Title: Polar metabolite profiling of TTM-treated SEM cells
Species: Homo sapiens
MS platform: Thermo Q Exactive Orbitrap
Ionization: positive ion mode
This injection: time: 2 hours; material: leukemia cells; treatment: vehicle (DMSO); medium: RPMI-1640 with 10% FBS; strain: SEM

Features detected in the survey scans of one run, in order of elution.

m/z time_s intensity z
154.045 287 8.9e4 -
414.036 288 9.1e5 -
289.092 288 4.1e5 -
379.973 288 3.5e5 -
186.089 288 2.4e5 -
114.075 289 4.7e5 -
198.088 289 3.4e5 -
212.104 289 3.0e5 -
413.023 289 1.2e5 -
243.062 289 1.1e5 -
302.087 290 8.4e5 1
309.127 290 3.3e5 -
166.050 290 2.4e5 -
403.006 290 2.3e5 -
215.139 290 1.5e5 -
310.093 290 1.3e5 -
154.050 292 9.2e5 -
244.082 292 8.3e5 -
172.097 292 7.9e5 -
170.045 292 6.3e5 -
268.082 292 3.4e5 -
207.077 292 3.1e5 -
290.088 292 3.0e5 -
313.104 292 2.5e5 -
199.984 292 2.5e5 -
151.087 292 2.0e5 -
335.007 292 1.6e5 -
253.119 292 1.0e5 -
127.051 293 8.7e5 -
240.087 293 6.0e5 -
180.066 293 5.5e5 -
199.072 293 4.9e5 -
272.077 293 4.8e5 -
273.061 293 3.5e5 -
331.114 293 2.9e5 -
185.101 293 2.6e5 -
315.072 293 1.9e5 -
253.082 293 1.9e5 -
350.109 293 1.8e5 -
211.108 293 1.8e5 -
